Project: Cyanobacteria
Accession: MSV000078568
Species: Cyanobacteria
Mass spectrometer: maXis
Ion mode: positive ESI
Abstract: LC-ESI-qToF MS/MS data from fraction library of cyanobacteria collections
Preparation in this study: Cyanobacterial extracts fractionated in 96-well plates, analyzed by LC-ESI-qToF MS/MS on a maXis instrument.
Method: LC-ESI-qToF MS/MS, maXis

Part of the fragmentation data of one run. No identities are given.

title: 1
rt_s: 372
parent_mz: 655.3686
mass_to_charge: [501.2607,363.1916,291.2724,548.9416,582.8147,294.8735,217.9075,372.1819,275.9146,502.2614,122.1021,261.0756,416.2289,253.0954,397.1628,628.7359,158.9622,401.2200,463.7495,558.3181,609.3270,236.1194,279.1603,387.1686,558.4852,263.1279,375.2404,624.4219,524.2114,223.0937,323.9447,501.3210]
int: [100,89,83,79,69,65,61,60,59,59,57,56,56,55,55,55,53,53,53,52,52,51,51,51,51,49,49,49,48,47,47,45]

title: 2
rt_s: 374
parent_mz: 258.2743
mass_to_charge: [256.3007,122.0448,177.1273,240.1359,111.9578,140.1417,256.1117,172.8521,205.1559,147.9199,249.0179,190.0576,237.9482,256.2698]
int: [100,84,80,73,67,66,66,63,61,59,58,55,55,42]

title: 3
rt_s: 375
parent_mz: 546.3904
mass_to_charge: [529.3737,546.3956,530.3768,159.0347,465.2350,224.1379,222.1342,462.0190,149.1301,209.1170,350.8896,121.0618,287.1478,243.3073,259.1174,248.2084,158.9695,256.9053,265.1652,341.3063,403.2348,120.8758,188.0629,544.1534,366.9516,249.2127,530.4348,133.0874,247.2077,507.2856,508.3754,207.1331,262.9274,335.2542,353.1989,544.3573]
int: [100,99,45,37,37,35,34,34,31,31,31,29,29,29,29,28,28,28,27,26,26,26,26,26,25,25,24,24,24,24,24,23,23,23,23,23]

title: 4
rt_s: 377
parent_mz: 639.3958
mass_to_charge: [636.3812,553.2941,636.4532,287.1506,184.0779,477.2685,400.1304,506.3046,127.0012,135.0784,326.8880,506.8421,540.0436,159.1151,425.1346,553.6837,637.3813,569.1117,276.1060,232.0877,329.1804,347.1782,169.0947,155.0595,303.1352,513.2760,274.1255,111.0374,506.7883,515.8333,567.6504,202.1654,419.1876,469.8457,484.3070,373.1496]
int: [100,66,56,52,48,48,47,47,46,46,46,45,45,44,44,44,44,42,42,41,41,41,40,39,39,39,37,35,35,35,35,34,34,34,34,33]

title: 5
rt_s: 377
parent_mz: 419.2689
mass_to_charge: [383.2194,285.0528,207.0673,251.0824,319.1730,333.8328,329.1840,338.8622,359.9103,187.0735,341.2181,163.2128,342.2445,293.1328,330.1126,361.0590,394.8574,171.0605]
int: [100,91,89,89,85,78,76,76,76,73,71,67,67,65,65,65,65,62]

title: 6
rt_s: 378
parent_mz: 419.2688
mass_to_charge: [293.1259,190.1729,190.0958,172.0733,145.9372,272.1618,333.1725,309.1870,199.0956,395.2014,387.7712,416.2281,225.8034,139.0718,171.0622,271.1679,158.9293,361.2593,319.7740,341.7549]
int: [100,88,84,81,78,71,71,62,61,59,58,57,55,54,54,54,52,52,51,51]

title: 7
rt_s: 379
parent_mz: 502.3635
mass_to_charge: [485.3486,486.3444,177.1146,359.2088,165.0918,433.1877,271.7219,335.2484,460.1682,370.8684,381.2114,415.1823,305.8505,360.2127,398.1739,103.0377,291.2310,316.1755,500.3170,339.8773,417.0607,458.1938,397.1730,457.2219,390.3224,436.1274,452.1986,479.2395,428.8599,456.2151,485.3048,213.0664,417.1135,456.4404,133.0843,305.9097]
int: [100,71,49,43,41,27,25,23,22,22,22,21,21,21,21,20,20,19,19,18,18,18,18,18,17,17,17,17,17,17,17,16,16,16,16,15]

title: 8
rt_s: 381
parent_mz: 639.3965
mass_to_charge: [636.3885,637.4056,490.2374,490.9338,196.1303,572.2445,246.1340,361.2064,471.1795,371.1701,530.1782,589.7526,636.6540,243.1366,263.1243,385.2126,630.0380,417.8295,320.3010,472.4720,627.5229,470.2340,610.3483,287.2072,362.9483,415.8832,434.1227,553.2950,226.9622,301.2221,481.1457,485.8848,530.5127,364.9529,521.2985,262.1245]
int: [100,64,37,33,32,31,31,31,31,30,30,30,30,29,29,29,29,29,28,28,28,27,27,26,26,26,26,26,26,26,25,25,25,25,25,24]

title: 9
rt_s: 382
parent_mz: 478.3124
mass_to_charge: [475.3121,434.2529,450.2704,368.3143,476.3156,371.8403,155.1439,272.9771,316.6859,301.1707,330.2106,448.2714,329.2043,259.0024,420.1765,401.0032,359.2013,454.1696,173.0984,259.1322,435.2695,368.0127,387.8581,439.2009,413.9056,462.9440,301.1396,375.2134,379.1579,397.1628,418.8843,463.7537,337.0694,411.1772,449.3138,475.2412]
int: [100,72,70,67,67,63,60,59,59,58,58,57,55,54,54,53,52,52,51,51,51,49,49,49,48,48,47,47,47,47,47,47,46,46,46,46]

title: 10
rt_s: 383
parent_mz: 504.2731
mass_to_charge: [155.0678,171.0674,415.1876,381.1850,433.1901,485.3441,486.3592,438.2082,145.0706,400.6566,225.1374,415.6566,289.9323,142.0591,49.0300,227.1275,282.2077,418.6685,379.0898,467.3133,451.1930,456.2132,499.1812,141.0522,375.8690,446.1136,470.1958,501.1731,159.0826,174.0475,291.2350,469.2081,127.0347,259.1129,342.8453,359.2072]
int: [100,98,89,79,76,73,69,64,56,54,53,53,51,50,48,47,47,47,45,44,43,43,43,42,42,42,42,42,41,41,41,41,40,40,40,39]

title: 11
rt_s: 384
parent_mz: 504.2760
mass_to_charge: [485.3473,381.1854,382.1916,171.0623,433.1907,486.3439,457.2329,502.3690,57.9653,371.1916,302.2939,411.8105,397.1606,456.2122,421.2121,212.1120,143.0664,454.1818,98.9878,127.0349,174.8016,322.0701,177.0850,473.1775,385.1619,476.9424,399.1796,419.1812,439.1503,451.2136,501.1235,450.8036,133.0828,416.8376,428.7738,219.1221]
int: [100,88,80,79,76,64,62,60,57,50,47,46,45,45,44,42,39,39,38,38,38,38,37,37,36,36,36,36,36,36,36,35,34,34,34,33]

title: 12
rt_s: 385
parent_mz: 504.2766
mass_to_charge: [393.1901,421.2267,415.1736,433.1919,380.1670,451.9110,401.1658,486.3584,262.1082,438.1900,306.1778,155.0696,207.1416,369.0778,434.1986,379.1123,414.7596,418.0815,438.2538,242.8541,341.1995,359.2004,440.1430,133.0804,399.1713,379.1597,394.0942,416.1938,209.1140,302.9098,412.2505,418.8753,457.2700,381.1765,459.0249,486.7974]
int: [100,98,95,86,84,83,81,81,80,80,78,77,75,75,75,72,70,70,70,69,69,69,69,67,67,64,64,64,63,61,61,61,61,59,59,59]

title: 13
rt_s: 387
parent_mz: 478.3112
mass_to_charge: [449.2872,313.0167,379.1669,156.0946,147.0402,329.2057,411.9964,438.1886,434.1933,434.2595,439.3089,345.1667,420.1879,430.7707,452.2076,295.1261,363.1532,435.2585,474.1781,475.3179,476.4391,227.2712,398.1902,419.2466,476.1953,360.8889,451.2052,476.2986,415.1821,456.2098]
int: [100,65,65,64,61,60,60,60,57,57,57,55,55,55,55,53,52,52,52,52,52,49,49,49,49,47,47,45,42,39]

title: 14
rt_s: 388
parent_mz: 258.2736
mass_to_charge: [256.2611,256.2971,236.1252,238.0618,216.0135,133.0988,219.0691,145.0536,227.1331,236.0885,156.1442,171.0280,184.0292,182.0423,249.1404,222.1728,240.0248,178.9918,191.1071,198.9216,201.1169,91.0552,173.1531,215.1953,227.0837,240.1975,250.9341,256.0671,208.1798,179.9566,256.0957,233.0709,137.0981,192.9355,233.1317]
int: [100,69,48,42,42,39,38,37,37,37,36,36,36,36,36,34,34,32,32,32,32,31,31,31,31,30,30,30,29,28,28,27,27,27,27]

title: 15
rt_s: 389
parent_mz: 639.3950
mass_to_charge: [637.0359,363.9235,636.3802,385.1893,174.9964,226.9544,637.3887,246.1123,560.1554,572.1019,363.1574,513.2647,577.6559,467.1880,636.4483,193.0987,287.1417,488.8505,569.0928,297.9911,501.8964,328.2387,502.1800,335.1468,419.1731,561.7721]
int: [100,80,80,69,65,65,63,62,61,58,56,56,56,55,55,54,54,54,54,52,52,51,51,49,49,49]

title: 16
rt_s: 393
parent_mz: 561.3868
mass_to_charge: [559.3688,220.9316,538.0288,472.1519,558.2679,247.1028,401.2058,452.8932,394.1023,450.8372,501.3015,494.8570,559.3217,263.1177,187.1497,288.9259,292.9283,404.6932,498.4983,392.3422,342.2223,424.9088,376.8915,385.1774]
int: [100,99,76,72,69,68,66,66,65,65,65,60,60,59,57,57,57,56,56,54,53,53,51,51]

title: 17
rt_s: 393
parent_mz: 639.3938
mass_to_charge: [639.4034,489.3607,331.2270,552.1064,259.1077,492.8492,526.8884,385.7947,226.9565,611.7501,196.1302,287.3150,318.1568,602.4337,636.0966,294.9208,594.2896,628.0513,324.2665,553.2995,560.1880,580.3755,341.2143,459.8228,321.1705,329.8485,560.9938,577.1296]
int: [100,11,10,9,9,9,9,9,8,8,8,8,8,8,8,8,8,8,7,7,7,7,7,7,7,7,7,7]

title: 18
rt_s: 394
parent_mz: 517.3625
mass_to_charge: [517.3691,279.9145,222.2761,106.9526,398.6817,230.9637,257.0898,451.1405,302.8885,385.1811,263.1333,377.1148,439.1450,472.8516,481.5898,305.1370,502.3257,214.9176,434.1921,409.2007,437.2079,447.9127,456.1634,173.0113,242.9126,389.8619,514.8152,439.4828,380.1197,459.7620,470.8026,226.9587,419.1760,429.1230,437.4368,453.2692]
int: [100,6,6,6,5,5,5,5,5,4,4,4,4,4,4,4,4,4,4,4,4,4,4,4,4,4,4,4,3,3,3,3,3,3,3,3]

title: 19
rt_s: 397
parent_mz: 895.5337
mass_to_charge: [714.2604,793.7482,226.9534,809.8305,356.9035,841.2781,242.9285,752.3035,622.3088,783.2814,822.3833,471.2440,486.8061,475.0187,808.2286,792.8009,853.3445,606.9111,668.3313,795.3469,820.7405,831.4022,478.2512,504.0498,584.3181,586.7432,728.4297,800.7833,850.4867,813.6350,486.2838,560.8474,767.3449,781.2442,817.8525,853.4783]
int: [100,93,91,88,84,83,81,81,78,78,78,76,76,74,74,72,72,69,69,69,69,69,67,67,67,67,67,67,67,66,64,64,64,64,64,64]

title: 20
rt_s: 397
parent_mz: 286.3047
mass_to_charge: [284.2955,268.3047,146.0692,118.8364,46.0702,220.9380,135.1199,243.0154,246.0933,269.1170,284.2602,270.8664,244.1366,267.1747,152.1244,253.1012,284.3328]
int: [100,73,56,51,50,48,47,47,47,44,44,41,39,39,38,37,33]

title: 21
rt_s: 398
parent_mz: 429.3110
mass_to_charge: [226.9528,426.7566,331.2305,118.0459,385.1786,308.8370,327.2332,305.0923,381.8684,422.0828,283.0870,387.1795,332.2926,311.2865,324.3214]
int: [100,55,52,51,49,48,48,47,47,47,46,46,45,44,38]

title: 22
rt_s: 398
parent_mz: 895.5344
mass_to_charge: [840.2971,140.0663,859.8154,534.8574,216.9416,538.0055,762.8719,893.2921,603.6503,456.2704,800.8622,855.0836,880.9809,893.2208,388.2101,729.4613,756.9119,449.1822,158.9618,504.1615,824.1991,131.9327,150.0354,235.1278,418.8780,597.3691,665.9411,718.3403,893.9371,300.1625,794.7296,799.9613,829.8535,840.6663,840.7759,375.2550]
int: [100,94,94,93,91,89,89,89,85,83,83,83,83,83,81,81,81,80,78,78,78,76,76,76,76,76,76,76,76,74,74,74,74,74,74,72]

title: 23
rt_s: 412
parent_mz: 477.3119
mass_to_charge: [475.3106,475.8019,398.7979,474.3438,366.2905,468.7377,454.7926,300.9148,392.1847,474.9366,132.9887,449.9884,253.1077,227.8505,414.1683,475.1404,172.0629,90.9717,456.2452,467.8634,474.4249,307.1399,363.2024,279.0602,318.2102,408.8596,392.2990,337.1900,345.0038,423.4579,435.3011,261.1427,411.2090,437.2090,449.2373,474.4640]
int: [100,63,43,38,37,34,34,31,29,29,28,28,27,26,26,26,26,24,24,24,24,23,23,22,22,22,22,21,21,21,21,21,21,21,21,21]

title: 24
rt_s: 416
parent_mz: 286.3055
mass_to_charge: [284.3305,284.2949,220.9373,235.1567,238.8761,135.1269,219.0719,270.3132,162.9764,167.9888,200.0289,239.9662,284.1629,165.2121,194.9864,201.1789,282.3376]
int: [100,9,7,6,5,5,5,5,5,5,5,4,4,4,4,4,4]

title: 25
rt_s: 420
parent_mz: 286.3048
mass_to_charge: [284.3310,284.2921,77.9115,220.9336,195.2088,263.7929,113.8694,220.8961,265.1457,186.9891,284.7907,126.9339,229.1471,59.8932,79.0840,201.9475,268.2971]
int: [100,17,9,9,9,8,8,7,7,7,7,7,7,6,6,6,5]

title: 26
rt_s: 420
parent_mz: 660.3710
mass_to_charge: [503.2605,560.3281,365.1975,603.1276,407.2194,490.2750,343.1544,275.1379,200.9532,634.4063,499.8145,657.7856,183.1044,504.2869,505.2661,596.6061,226.9535,459.8741,547.3054,528.3742,227.9557,394.8454,454.8860,597.1458,657.3837,391.1055,406.2269,657.4318,532.3753,647.9160,174.1313,333.1604,404.2079,235.9112,361.1685,529.9353]
int: [100,84,79,67,64,62,60,58,57,57,52,52,50,50,50,50,49,49,49,48,47,47,46,46,46,44,44,44,43,43,42,42,42,41,41,41]

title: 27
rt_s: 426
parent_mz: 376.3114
mass_to_charge: [222.2560,314.9138,287.1567,343.8148,207.9101,374.1759,267.1880,276.0928,313.1716,325.1094,192.9798,107.9658,243.1553,128.9523,329.2202,175.9507,229.0869,343.1619,209.8717,224.1618,334.2402,337.2376,288.9231,338.0787]
int: [100,93,89,88,84,80,79,77,77,77,75,73,73,71,71,70,70,70,68,68,68,66,62,62]

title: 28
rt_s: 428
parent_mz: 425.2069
mass_to_charge: [288.9237,311.2528,383.1528,385.1731,423.4294,281.1462,309.9712,312.2682,394.0842,365.1869,254.0646,232.9736,397.8404,208.0792,401.7160,218.9158,140.0922,243.2140,295.2113,423.2529,220.9345,400.2097,325.2060,346.1134,356.9110,369.1428,99.9861,321.1811,350.1720,377.2430,225.1250,344.8558,187.1796,345.2254,239.1806,287.0451]
int: [100,96,85,80,79,65,63,62,62,61,58,57,57,55,52,50,49,49,49,49,48,47,46,43,43,43,42,42,42,42,41,41,40,40,39,39]

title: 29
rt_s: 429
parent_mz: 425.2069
mass_to_charge: [288.9181,365.1855,311.2555,386.1827,220.9224,387.1751,396.1627,378.3875,400.8783,422.2172,117.0710,379.2281,149.0521,226.9506,268.1316,422.1395,379.2668,140.1415,197.0255,163.1515,256.2131,280.1145,281.1346,385.1751,401.1573,325.2128,406.2835,349.1778,202.1338,322.8806,345.1659,225.1128,260.7886,294.3021,335.1460,142.0610]
int: [100,83,71,70,67,51,50,49,49,47,45,45,43,43,43,43,42,41,41,40,40,40,39,39,39,38,38,38,37,37,37,36,36,36,36,35]

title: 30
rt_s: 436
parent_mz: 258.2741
mass_to_charge: [256.2708,47.9120,107.0849,189.1635,129.9837,232.9319,106.0167,133.1038,172.0033,143.0858,215.0354,226.8519,236.2849,244.9621,246.1472,214.1608,128.0690,135.0857,191.0196,220.1461,234.8188,119.0864,137.1311,197.0208,142.9453,240.2632]
int: [100,56,54,50,49,49,48,48,48,47,45,45,45,45,45,42,41,40,39,39,39,38,38,38,37,32]

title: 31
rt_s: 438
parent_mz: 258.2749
mass_to_charge: [258.2779,256.2974,240.2717,97.1021,233.0489,171.0231,129.9903,229.1624,241.1395,216.0138,241.0777,111.0795,146.0670,241.9220,245.1518,256.2235,214.9242,219.9539,150.9827,159.0098,218.9103,160.9732,197.0792,211.1395,216.9273,250.9407,110.0124,115.9259,179.9541,256.2652]
int: [100,11,8,8,8,8,7,7,7,7,7,6,6,6,6,6,6,6,5,5,5,5,5,5,5,5,5,5,5,5]

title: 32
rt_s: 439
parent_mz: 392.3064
mass_to_charge: [221.1747,374.3033,250.1763,236.1624,222.1820,220.1693,375.3082,177.1300,150.0844,251.1804,192.1358,237.1647,136.0748,390.1735,238.1743,290.2145,228.1842,390.2149,70.9966,284.1262,176.1223,137.0819,274.1650,167.0359,169.0352,207.1590,274.1321,276.1980,350.1797,166.0820,262.2084,275.1408,314.7408,178.1214,179.1327,349.1861]
int: [100,53,42,36,28,19,18,15,13,13,12,12,11,11,11,11,9,9,8,8,8,8,8,8,7,7,7,7,7,7,7,7,7,7,7,7]

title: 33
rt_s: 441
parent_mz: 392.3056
mass_to_charge: [221.1749,374.2990,250.1763,222.1813,164.1039,236.1626,220.1687,262.1755,347.3304,238.1774,375.3100,285.1773,276.1955,251.1827,376.3043,332.3004,179.1248,108.0456,237.1620,390.2725,192.1310,344.6863,193.1422,122.0581,137.0773,184.1806,263.1815,375.2016,252.1811,145.9636,166.1088,277.1919,293.1876,165.1125,259.1561,136.0714]
int: [100,60,53,48,31,31,30,25,22,21,19,18,18,18,16,16,15,14,14,14,12,12,11,11,10,10,10,10,10,10,10,10,10,9,9,9]

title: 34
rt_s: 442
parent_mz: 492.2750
mass_to_charge: [456.3065,288.9229,453.3381,262.1793,258.1093,127.0797,434.1766,357.1783,458.3177,312.1510,425.1879,409.8702,489.3102,143.0806,489.3543,454.3344,126.0051,252.1999,289.2614,133.1035,230.1302,250.1750,135.0552,331.1909,401.4929,161.0589,350.8913,450.8627,460.2753,256.9723,265.9402,277.2115,390.2009,397.8288,435.3135,301.0909]
int: [100,36,34,33,26,24,23,22,22,21,20,19,19,19,19,18,18,18,18,18,18,18,17,17,17,17,17,17,17,16,16,16,16,16,16,16]

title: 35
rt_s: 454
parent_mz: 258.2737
mass_to_charge: [256.2643,256.2997,197.0219,123.0784,173.0175,129.9928,207.1767,215.0266,237.9489,147.1154,190.8794,133.0992,239.0891,245.1304,214.9972,111.0859,195.0120,67.8892,221.9895,241.1522,178.9907]
int: [100,44,18,15,14,13,13,13,11,11,11,11,11,11,10,10,10,10,9,9,8]

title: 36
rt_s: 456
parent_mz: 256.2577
mass_to_charge: [254.1689,202.9916,232.1005,162.1346,102.0909,140.1210,127.9700,242.7930,149.0164,215.9236,169.0305,171.9329,246.1255,238.2253,90.9777,229.1117,187.0061,234.9531,214.0823,209.0227,236.9799,144.8265,151.1374,204.9371,238.0841,125.9944,200.8552,214.9188]
int: [100,90,85,73,72,70,69,69,68,66,65,65,63,62,61,61,59,59,56,55,55,52,52,52,52,51,51,51]

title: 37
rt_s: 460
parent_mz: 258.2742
mass_to_charge: [256.2637,197.0257,136.9233,218.9040,170.0066,216.9826,148.0214,191.1180,108.0857,161.0714,239.0759,109.0977,188.9753,222.1281,255.9427,134.0947,134.8956,189.1614,192.0076,212.7876,214.9616,214.9208,232.9228,162.9178,224.2032]
int: [100,14,13,12,11,11,11,11,10,10,9,9,9,9,9,9,9,9,8,8,8,8,7,7,7]

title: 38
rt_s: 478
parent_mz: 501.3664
mass_to_charge: [226.9508,397.8677,128.9483,498.1466,307.2823,470.9670,417.1619,454.1894,116.0523,433.2039,135.0504,499.3128,451.2930,498.3420,288.9231,294.9438]
int: [100,42,37,33,32,32,31,30,29,28,27,26,24,24,23,21]

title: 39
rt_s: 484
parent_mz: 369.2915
mass_to_charge: [369.2969,327.2296,328.2302,345.2375,329.2377,350.6561,214.8478,335.2228,323.2993,212.1204,317.1988,281.1782,251.0789,367.1875,167.1385]
int: [100,26,10,9,6,6,5,5,5,5,5,5,4,4,4]

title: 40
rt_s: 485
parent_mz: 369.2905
mass_to_charge: [327.2282,345.2392,367.2812,328.2309,350.1493,220.9313,322.6948,346.2367,73.0399,275.1210,333.0146,367.2364,127.9402,143.0780,367.1455,205.8631,311.1353,329.2506,249.1432,141.1493,68.9655,92.9083,353.9842,289.9133,348.2490,252.8889,329.2195,333.3088,353.0076,258.2720,329.1148]
int: [100,41,26,24,17,16,15,15,13,13,13,13,12,12,12,12,12,12,12,11,11,11,11,10,10,10,10,10,10,9,9]
